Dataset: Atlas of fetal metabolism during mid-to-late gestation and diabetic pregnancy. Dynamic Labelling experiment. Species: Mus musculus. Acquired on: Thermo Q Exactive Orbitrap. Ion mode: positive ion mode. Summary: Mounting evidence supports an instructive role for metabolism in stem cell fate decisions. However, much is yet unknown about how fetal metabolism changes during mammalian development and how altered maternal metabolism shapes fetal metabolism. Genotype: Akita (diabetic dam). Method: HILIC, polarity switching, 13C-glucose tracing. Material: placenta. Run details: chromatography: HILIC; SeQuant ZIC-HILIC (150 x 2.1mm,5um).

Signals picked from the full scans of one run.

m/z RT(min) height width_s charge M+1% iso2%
278.9403 21.32 5.3e3 287 - - -
244.9445 21.32 4.4e3 205 - - -
102.0131 21.37 9.8e4 19 - - -
274.9431 21.37 6.5e4 403 - - -
212.0862 21.37 4.2e4 118 - - -
163.0290 21.37 4.1e4 284 - - -
153.1270 21.37 1.1e4 477 - - -
277.9565 21.37 8.8e3 343 - - -
538.8374 21.37 6.1e3 337 - - -
313.9406 21.37 5.2e3 343 - - -
124.1119 21.37 4.9e3 454 - - -
450.0087 21.37 4.6e3 293 - - -
373.9438 21.37 4.4e3 19 - - -
223.9795 21.37 4.1e3 366 - - -
180.1014 21.37 4.1e3 510 - - -
181.0856 21.37 4.0e3 84 - - -
271.2256 21.37 3.9e3 78 - - -
656.2488 21.37 3.9e3 29 - - -
676.7974 21.37 3.5e3 39 - - -
159.0760 21.37 2.8e3 19 - - -
155.9899 21.43 3.4e4 310 - - -
554.8134 21.43 1.3e4 346 - - -
294.9299 21.43 6.6e3 264 - - -
209.1534 21.43 5.1e3 245 - - -
162.0545 21.43 3.4e3 58 - - -
198.1232 21.43 3.4e3 33 - - -
141.0542 21.43 3.2e3 52 - - -
141.1270 21.43 2.8e3 26 - - -
136.0212 21.48 5.5e4 140 - - -
454.8703 21.48 6.0e3 380 - - -
198.9958 21.48 5.7e3 215 - - -
156.0023 21.48 5.6e3 245 - - -
173.0165 21.48 5.3e3 235 - - -
139.0863 21.48 5.2e3 367 - - -
344.2265 21.48 4.8e3 79 - - -
394.8752 21.48 4.7e3 39 - - -
379.8984 21.48 3.9e3 110 - - -
169.1332 21.48 3.6e3 79 - - -
261.1201 21.53 5.1e4 337 1 13 -
234.9668 21.53 9.2e3 264 - - -
312.8987 21.53 6.0e3 337 - - -
569.9539 21.53 5.2e3 221 - - -
354.2087 21.53 4.5e3 49 - - -
216.0944 21.53 4.3e3 49 - - -
140.1066 21.53 3.7e3 46 - - -
240.1698 21.53 3.5e3 42 - - -
188.1279 21.53 3.5e3 23 - - -
123.0915 21.53 3.5e3 52 - - -
177.0906 21.53 3.1e3 26 - - -
256.9328 21.59 1.5e4 373 - - -
572.8248 21.59 8.9e3 340 - - -
97.0762 21.59 7.8e3 309 - - -
194.0976 21.59 6.4e3 476 - - -
786.7793 21.59 6.3e3 353 - - -
394.8886 21.59 6.1e3 274 - - -
225.1226 21.59 5.8e3 131 - - -
155.0811 21.59 4.6e3 536 - - -
197.1166 21.59 4.5e3 121 - - -
176.0914 21.59 4.3e3 68 - - -
262.1427 21.59 4.1e3 63 - - -
225.1839 21.59 3.8e3 42 - - -
197.0164 21.64 6.8e4 360 - - -
212.1081 21.64 1.9e4 228 1 20 -
180.0023 21.64 1.5e4 290 - - -
157.0854 21.64 7.1e3 397 - - -
471.8813 21.64 5.7e3 264 - - -
95.0398 21.64 4.2e3 89 - - -
209.0594 21.64 4.2e3 39 - - -
332.1841 21.64 4.1e3 69 - - -
131.0813 21.64 3.6e3 46 - - -
102.0131 21.70 9.8e4 33 - - -
212.1051 21.70 4.8e4 128 1 8 -
453.8700 21.70 1.4e4 290 - - -
690.7940 21.70 9.9e3 380 1 41 -
277.0939 21.70 8.9e3 241 - - -
160.9665 21.70 4.5e3 160 - - -
314.1779 21.70 4.5e3 49 - - -
290.2675 21.70 4.2e3 36 - - -
105.0700 21.70 4.0e3 154 - - -
171.1200 21.70 3.9e3 360 - - -
658.7860 21.70 3.6e3 26 - - -
175.9972 21.70 3.5e3 49 - - -
148.0601 21.70 3.1e3 16 - - -
254.0627 21.81 5.3e3 307 - - -
388.2524 21.81 4.4e3 60 - - -
212.0667 21.81 3.6e3 33 - - -
532.8313 21.81 2.9e3 23 - - -
214.0983 21.86 5.4e4 353 - - -
162.0449 21.86 1.3e4 218 - - -
122.0027 21.86 8.4e3 222 - - -
165.0083 21.86 7.9e3 167 - - -
290.9169 21.86 5.1e3 327 - - -
143.0699 21.86 4.9e3 301 - - -
353.9324 21.86 4.5e3 16 - - -
368.8938 21.86 4.1e3 49 - - -
174.0005 21.91 9.0e4 343 - - -
120.1018 21.91 6.9e4 190 - - -
121.0187 21.91 4.3e4 238 - - -
215.0938 21.91 2.5e4 314 - - -
209.0682 21.91 1.6e4 453 - - -
174.9845 21.91 1.2e4 255 - - -
318.9378 21.91 1.1e4 414 - - -
188.0240 21.91 1.1e4 189 - - -
423.1811 21.91 9.4e3 101 - - -
242.1572 21.91 7.0e3 278 - - -
352.9363 21.91 5.8e3 212 - - -
260.9422 21.91 4.7e3 225 - - -
472.8652 21.91 4.4e3 218 - - -
259.9635 21.91 3.7e3 46 - - -
213.1229 21.91 3.5e3 39 - - -
297.9591 21.97 2.3e4 437 - - -
212.1112 21.97 1.0e4 92 - - -
212.1269 21.97 8.9e3 102 - - -
124.0392 21.97 8.1e3 553 - - -
226.1066 21.97 5.6e3 376 - - -
234.0883 21.97 5.0e3 59 - - -
141.1019 21.97 4.9e3 343 - - -
174.1120 21.97 4.7e3 82 - - -
228.1225 21.97 4.6e3 513 - - -
87.0444 21.97 4.1e3 131 - - -
173.1362 21.97 3.8e3 53 - - -
154.0858 22.02 1.0e4 563 - - -
216.9529 22.02 6.5e3 241 - - -
150.1121 22.02 5.6e3 536 - - -
264.1583 22.02 4.2e3 173 - - -
99.0806 22.02 3.8e3 60 - - -
316.9116 22.02 3.5e3 133 - - -
445.1632 22.08 2.2e4 163 - - -
96.0446 22.08 6.5e3 301 - - -
212.0610 22.08 5.5e3 176 - - -
184.0727 22.08 5.0e3 27 - - -
199.0959 22.08 5.0e3 50 - - -
212.1183 22.08 3.8e3 23 - - -
122.0712 22.08 3.4e3 26 - - -
241.1537 22.13 4.7e4 386 - - -
400.8820 22.13 1.0e4 563 - - -
151.0862 22.13 3.9e3 39 - - -
123.0916 22.13 3.9e3 33 - - -
418.8912 22.13 3.6e3 46 - - -
280.1202 22.13 3.2e3 50 - - -
96.0238 22.19 2.2e4 277 - - -
438.8396 22.19 2.1e4 503 - - -
78.0134 22.19 1.2e4 264 - - -
157.1220 22.19 6.4e3 357 - - -
585.9883 22.19 5.6e3 380 - - -
184.0634 22.19 4.7e3 72 - - -
132.1017 22.19 4.2e3 268 - - -
378.8735 22.25 1.8e4 137 - - -
219.9823 22.25 1.7e4 343 - - -
196.0800 22.25 1.5e4 311 - - -
338.8936 22.25 7.0e3 238 - - -
278.9143 22.25 6.5e3 189 - - -
152.0702 22.25 4.7e3 180 - - -
140.0815 22.25 4.6e3 294 - - -
774.7738 22.25 4.6e3 40 - - -
149.0957 22.25 4.1e3 137 - - -
141.1270 22.25 3.4e3 30 - - -
296.9250 22.30 5.7e4 333 - - -
422.8630 22.30 1.3e4 160 - - -
460.8210 22.30 8.9e3 47 - - -
278.9270 22.30 7.9e3 60 - - -
146.1172 22.30 5.4e3 163 - - -
187.1072 22.30 4.5e3 287 - - -
253.1788 22.30 4.0e3 56 - - -
534.8387 22.30 3.1e3 14 - - -
136.0212 22.36 5.0e4 323 - - -
196.9665 22.36 3.0e4 323 - - -
139.0291 22.36 1.7e4 212 - - -
400.8553 22.36 1.4e4 30 - - -
360.8627 22.36 1.3e4 50 - - -
444.8457 22.36 9.3e3 47 - - -
200.9499 22.36 8.7e3 60 - - -
266.9138 22.36 6.9e3 40 - - -
382.8444 22.36 5.9e3 30 - - -
298.9218 22.36 4.8e3 43 - - -
154.1223 22.36 3.5e3 40 - - -
466.8265 22.41 7.4e3 27 - - -
297.9246 22.41 6.4e3 176 - - -
186.9115 22.41 5.8e3 20 - - -
544.8035 22.41 4.6e3 20 - - -
528.8265 22.41 4.4e3 17 - - -
256.2624 22.41 3.4e3 50 - - -
170.0808 22.41 3.0e3 23 - - -
207.1739 22.41 2.7e3 23 - - -
300.8963 22.47 1.8e4 37 - - -
362.8964 22.47 1.6e4 37 - - -
366.8677 22.47 9.1e3 23 - - -
422.8372 22.47 8.0e3 27 - - -
488.8085 22.47 7.0e3 27 - - -
550.8104 22.47 6.7e3 33 - - -
240.9425 22.47 6.6e3 40 - - -
300.9087 22.47 5.2e3 27 - - -
472.8323 22.47 4.1e3 23 - - -
322.8781 22.53 1.2e4 30 - - -
572.7906 22.53 6.6e3 20 - - -
528.8005 22.53 5.1e3 13 - - -
202.9332 22.53 4.6e3 27 - - -
280.9346 22.53 4.2e3 13 - - -
226.9038 22.53 4.2e3 20 - - -
616.7800 22.53 4.1e3 17 - - -
87.0556 22.58 1.1e4 272 - - -
306.9011 22.58 8.0e3 57 - - -
388.8496 22.58 7.8e3 23 - - -
284.9195 22.58 7.5e3 40 - - -
494.8136 22.58 7.4e3 16 - - -
356.8544 22.58 6.4e3 30 - - -
108.0445 22.58 4.8e3 413 - - -
428.8414 22.58 4.4e3 13 - - -
450.8497 22.58 3.9e3 13 - - -
76.0761 22.58 3.2e3 20 - - -
142.0052 22.63 1.5e4 43 - - -
136.0754 22.63 1.1e4 272 - - -
232.0397 22.63 6.9e3 190 - - -
412.8652 22.63 6.4e3 13 - - -
584.7980 22.69 9.5e3 20 - - -
143.9844 22.69 8.1e3 40 - - -
126.0544 22.69 5.9e3 37 - - -
346.8935 22.69 5.1e3 20 - - -
85.0400 22.69 4.8e3 189 - - -
137.0593 22.69 4.0e3 105 - - -
115.0502 22.74 1.2e4 161 - - -
143.1063 22.74 1.2e4 337 - - -
484.8405 22.74 9.8e3 27 - - -
352.8986 22.74 8.7e3 57 - - -
100.9791 22.74 8.5e3 37 - - -
498.8281 22.74 7.9e3 20 - - -
690.7613 22.74 7.4e3 17 - - -
393.4421 22.74 4.7e3 16 - - -
524.8338 22.74 4.4e3 13 - - -
180.9635 22.80 8.4e4 60 - - -
216.0658 22.80 3.4e4 88 - - -
74.0605 22.80 2.2e4 560 - - -
89.0712 22.80 1.4e4 325 - - -
531.8139 22.80 1.3e4 16 - - -
72.0449 22.80 1.2e4 213 - - -
477.8448 22.80 1.1e4 20 - - -
447.3462 22.80 1.1e4 13 - - -
462.1447 22.80 1.1e4 242 - - -
418.8701 22.80 9.7e3 20 - - -
551.8101 22.80 7.3e3 13 - - -
445.1180 22.80 5.6e3 304 - - -
530.8270 22.85 7.6e4 20 - - -
658.7724 22.85 6.8e4 20 - - -
614.8088 22.85 6.3e4 20 - - -
592.8003 22.85 6.1e4 23 - - -
102.0551 22.85 6.0e4 161 - - -
636.7909 22.85 5.1e4 20 - - -
541.8178 22.85 5.0e4 17 - - -
592.8266 22.85 4.4e4 20 - - -
698.7907 22.85 3.8e4 17 - - -
435.8538 22.85 3.8e4 17 - - -
676.8091 22.85 3.7e4 20 - - -
804.7554 22.85 3.2e4 17 - - -
466.8403 22.85 3.2e4 17 - - -
720.7727 22.85 3.1e4 23 - - -
519.8371 22.85 2.9e4 17 - - -
764.7360 22.85 2.7e4 23 - - -
782.7731 22.85 2.7e4 26 - - -
742.7542 22.85 2.6e4 23 - - -
561.8269 22.85 2.5e4 17 - - -
698.7632 22.85 2.4e4 20 - - -
583.8089 22.85 2.4e4 14 - - -
413.8587 22.85 2.1e4 17 - - -
656.8000 22.85 2.1e4 26 - - -
605.7906 22.85 2.1e4 17 - - -
654.8269 22.85 2.0e4 23 - - -
594.7999 22.85 1.8e4 17 - - -
667.7912 22.85 1.8e4 13 - - -
826.7374 22.85 1.8e4 17 - - -
760.7904 22.85 1.7e4 14 - - -
634.8180 22.85 1.7e4 10 - - -
822.7903 22.85 1.6e4 17 - - -
550.8359 22.85 1.6e4 17 - - -
824.7635 22.85 1.5e4 14 - - -
928.7545 22.85 1.5e4 17 - - -
709.7816 22.85 1.5e4 17 - - -
97.0399 22.85 1.5e4 174 - - -
316.9037 22.85 1.4e4 50 - - -
906.7734 22.85 1.4e4 17 - - -
144.9926 22.85 1.4e4 161 - - -
844.7721 22.85 1.4e4 17 - - -
740.7829 22.85 1.4e4 17 - - -
645.8090 22.85 1.2e4 17 - - -
729.7899 22.85 1.2e4 14 - - -
81.0174 22.85 1.1e4 602 - - -
665.8168 22.85 9.7e3 14 - - -
848.7172 22.85 8.8e3 17 - - -
870.6970 22.85 8.6e3 13 - - -
623.8261 22.85 8.2e3 13 - - -
202.9454 22.85 7.6e3 57 - - -
228.0058 22.85 6.8e3 33 - - -
184.9195 22.85 5.6e3 30 - - -
131.1064 22.85 5.0e3 291 - - -
85.0764 22.85 4.9e3 294 - - -
402.8810 22.91 1.0e5 20 - - -
424.8627 22.91 9.2e4 23 - - -
144.9270 22.91 7.8e4 225 - - -
166.9745 22.91 6.8e4 30 - - -
252.9275 22.91 6.6e4 20 - - -
508.8451 22.91 6.2e4 20 - - -
296.9171 22.91 5.5e4 30 - - -
314.9015 22.91 4.7e4 37 - - -
499.8265 22.91 4.6e4 23 - - -
486.8624 22.91 3.4e4 23 - - -
570.8454 22.91 3.2e4 20 - - -
286.9272 22.91 3.0e4 57 - - -
358.8912 22.91 2.9e4 17 - - -
162.9530 22.91 2.3e4 44 - - -
256.0581 22.91 2.2e4 27 - - -
464.8812 22.91 1.8e4 23 - - -
378.9037 22.91 1.7e4 40 - - -
420.8654 22.91 1.7e4 33 - - -
354.8938 22.91 1.6e4 26 - - -
127.0752 22.91 1.4e4 311 - - -
632.8449 22.91 1.3e4 14 - - -
272.9141 22.91 1.2e4 57 - - -
718.7998 22.91 1.1e4 14 - - -
548.8632 22.91 1.0e4 14 - - -
398.8838 22.91 8.6e3 14 - - -
128.9485 22.97 8.0e4 41 - - -
370.2324 22.97 2.0e4 20 - - -
127.9695 22.97 1.9e4 27 - - -
335.1560 22.97 1.8e4 17 - - -
128.9448 22.97 1.8e4 51 - - -
484.8933 22.97 1.3e4 40 - - -
128.9426 22.97 1.2e4 27 - - -
81.0703 22.97 1.2e4 501 - - -
113.0961 22.97 6.4e3 86 - - -
365.2056 23.02 1.0e5 17 1 20 -
234.1844 23.02 9.4e4 13 - - -
383.2161 23.02 9.1e4 20 1 20 -
275.2570 23.02 8.8e4 10 - - -
128.9480 23.02 8.2e4 30 - - -
353.2056 23.02 8.2e4 13 1 18 -
319.2830 23.02 7.8e4 10 - - -
220.1324 23.02 6.9e4 10 - - -
161.0956 23.02 6.9e4 10 - - -
296.9251 23.02 6.6e4 20 - - -
279.1580 23.02 6.5e4 17 - - -
400.2426 23.02 6.2e4 17 1 18 -
218.9481 23.02 6.2e4 17 - - -
199.1687 23.02 5.7e4 13 - - -
252.0243 23.02 5.0e4 34 - - -
107.0704 23.02 4.8e4 20 - - -
301.1397 23.02 4.6e4 10 - - -
193.1331 23.02 4.6e4 20 - - -
318.2989 23.02 4.5e4 10 - - -
151.0961 23.02 4.5e4 13 - - -
111.1169 23.02 4.2e4 17 - - -
375.1876 23.02 4.2e4 13 - - -
274.9429 23.02 4.0e4 20 - - -
415.2097 23.02 3.8e4 10 - - -
296.0504 23.02 3.6e4 41 - - -
294.2053 23.02 3.3e4 10 - - -
283.1643 23.02 3.2e4 17 - - -
335.1952 23.02 3.1e4 13 - - -
329.0039 23.02 3.1e4 13 - - -
428.2024 23.02 3.0e4 13 - - -
327.0068 23.02 3.0e4 13 - - -
89.0600 23.02 2.7e4 23 - - -
406.2205 23.02 2.5e4 13 - - -
198.0003 23.02 2.5e4 20 - - -
123.1168 23.02 2.5e4 27 - - -
121.9660 23.02 2.4e4 20 - - -
227.1998 23.02 2.3e4 10 - - -
177.0542 23.02 2.3e4 17 - - -
317.9959 23.02 2.2e4 37 - - -
219.9823 23.02 2.1e4 20 - - -
195.1222 23.02 2.1e4 41 - - -
177.1269 23.02 2.0e4 17 - - -
139.1114 23.02 2.0e4 327 - - -
111.0805 23.02 1.9e4 174 - - -
249.1841 23.02 1.7e4 13 - - -
240.9297 23.02 1.7e4 23 - - -
127.1116 23.02 1.6e4 99 - - -
255.2308 23.02 1.5e4 10 - - -
206.9427 23.02 1.5e4 54 - - -
171.1374 23.02 1.5e4 13 - - -
178.9558 23.02 1.4e4 20 - - -
195.1373 23.02 1.4e4 27 - - -
135.1164 23.02 1.4e4 20 - - -
250.9991 23.02 1.3e4 17 - - -
213.1842 23.02 1.3e4 27 - - -
191.1636 23.02 1.3e4 20 - - -
261.1587 23.02 1.1e4 20 - - -
241.2154 23.02 1.1e4 17 - - -
254.1740 23.02 1.0e4 13 - - -
183.1375 23.02 9.8e3 27 - - -
239.1613 23.02 9.5e3 17 - - -
145.9797 23.02 9.5e3 20 - - -
123.9642 23.02 9.2e3 16 - - -
262.9119 23.02 9.1e3 57 - - -
402.0140 23.02 9.0e3 41 - - -
185.1531 23.02 8.6e3 27 - - -
291.1687 23.02 7.5e3 16 - - -
157.0857 23.02 7.3e3 23 - - -
215.1634 23.02 7.2e3 298 - - -
235.1687 23.02 6.8e3 367 - - -
133.0857 23.02 6.4e3 47 - - -
165.0906 23.02 6.1e3 307 - - -
